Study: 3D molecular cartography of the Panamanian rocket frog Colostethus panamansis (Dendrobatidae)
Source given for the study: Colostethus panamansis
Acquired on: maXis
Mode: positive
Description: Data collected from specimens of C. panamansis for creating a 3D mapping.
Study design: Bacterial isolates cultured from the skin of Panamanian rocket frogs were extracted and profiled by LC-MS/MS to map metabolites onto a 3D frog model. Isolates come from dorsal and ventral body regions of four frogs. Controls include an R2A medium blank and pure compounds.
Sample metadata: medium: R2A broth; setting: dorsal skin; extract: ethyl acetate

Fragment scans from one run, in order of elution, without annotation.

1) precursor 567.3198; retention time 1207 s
158.9813=9.5
226.9793=15.2
227.9824=1.2
251.1558=1.4
255.2566=1.6
282.3115=10.1
283.3172=2.0
309.3662=1.7
310.3506=4.9
311.3312=3.0
313.2291=1.2
327.3729=2.7
328.3787=1.6
362.9665=2.1
431.3280=100.0
432.3330=18.7
433.3357=6.3
565.4189=2.0

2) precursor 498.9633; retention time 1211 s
158.9833=62.6
159.0188=3.2
159.9823=3.4
170.9856=3.5
226.9796=45.4
227.2270=4.8
227.9828=4.1
231.1115=2.7
289.0093=2.8
431.2450=3.7
431.3266=100.0
432.3297=22.6
433.2961=3.7
433.3486=2.8
443.4067=3.5
451.3152=3.0
455.2790=2.9
497.4052=23.6

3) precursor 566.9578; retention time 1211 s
158.9840=83.2
161.0383=4.2
176.9955=3.5
177.0775=2.7
226.9787=98.2
227.9831=5.1
282.3166=9.3
299.3466=6.5
310.3526=12.6
311.3490=5.1
328.3773=3.2
361.1777=2.9
362.9817=3.5
431.3253=100.0
432.3334=22.6
433.3249=3.1
564.3672=3.1
565.4299=5.3

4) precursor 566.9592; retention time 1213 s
158.9814=52.9
166.1156=2.4
226.9786=100.0
227.9810=6.0
228.9856=1.9
282.3121=5.6
305.0131=1.9
309.3655=2.4
310.3490=9.4
311.3434=3.7
343.2763=2.3
362.9680=5.0
367.2507=2.1
431.3254=37.8
432.3345=5.3
564.4437=2.3
565.1755=1.9
565.4520=3.1

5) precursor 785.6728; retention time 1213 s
200.9726=0.7
216.9515=1.4
226.9795=1.5
227.2253=2.2
228.2355=1.0
242.9576=0.6
255.2693=1.0
256.2719=1.7
311.3324=1.1
336.9684=0.9
387.0421=0.7
387.2553=0.6
557.4349=0.8
587.4636=0.6
783.4756=0.7
783.5917=1.0
783.6614=0.7
785.6723=100.0

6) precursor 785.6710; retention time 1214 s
158.9821=1.1
226.9790=1.7
227.2271=1.2
228.2314=1.3
242.9551=0.6
251.0621=0.7
255.2618=1.3
256.2644=1.5
256.2865=0.8
783.5733=0.7
783.7000=0.7
785.6703=100.0

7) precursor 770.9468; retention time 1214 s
158.9847=14.6
159.9870=1.7
171.1603=1.8
216.9556=2.0
226.9794=100.0
227.9849=3.1
242.9518=1.8
255.2549=1.7
294.9756=9.5
336.9720=1.6
362.9729=35.2
363.9759=2.9
430.9728=13.6
431.3291=7.1
431.9703=1.6
432.3348=1.6
498.9625=2.4
567.3207=1.9

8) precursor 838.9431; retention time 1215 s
158.9835=12.4
216.9498=1.5
226.9790=100.0
227.2274=1.8
227.9850=3.6
228.9816=2.4
294.9755=12.0
362.9717=37.8
430.9647=26.7
431.0448=1.8
431.3315=10.5
431.9779=1.9
432.3300=3.6
498.9595=6.5
513.2906=1.5
520.3904=1.7
566.9703=2.1
634.9569=2.2

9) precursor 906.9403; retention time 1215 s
158.9812=5.8
226.9800=100.0
227.9805=3.2
294.9742=12.7
362.9730=59.0
363.9715=5.4
377.2961=4.8
420.9573=3.5
430.9674=58.0
431.3313=8.2
431.9729=6.4
498.9622=20.2
566.9644=15.9
624.9394=3.1
634.9706=5.2
702.9353=3.9
903.7727=5.5
904.7744=3.0

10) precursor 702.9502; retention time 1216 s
158.9834=19.8
159.9901=1.1
161.0424=1.0
226.9785=100.0
227.9794=3.2
228.9775=2.2
251.0531=1.3
294.9738=5.4
362.9695=21.8
430.9646=7.2
431.3257=4.8
431.9746=1.6
513.2800=1.1
634.9126=1.0
667.5090=1.2
699.4912=3.1
700.4796=1.2

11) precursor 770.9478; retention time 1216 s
158.9844=15.0
200.9753=3.0
226.9787=100.0
227.9824=1.9
294.9737=5.1
297.0257=1.3
301.0304=1.1
301.2577=1.1
352.9460=1.6
362.9699=25.4
422.9436=1.3
430.9667=18.3
431.3271=3.8
432.3265=2.2
432.9661=1.9
498.9725=3.2
566.9590=1.2
767.6834=1.3

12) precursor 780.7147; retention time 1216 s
158.9822=2.6
226.9771=5.8
227.2273=100.0
228.2304=13.4
229.2377=3.0
242.9545=2.0
255.2618=89.0
256.2674=15.2
257.2691=2.3
299.2941=1.1
362.9702=2.3
377.2936=1.6
777.5874=1.4
777.6196=1.7
778.6129=1.5
778.6605=1.1
780.7164=7.3
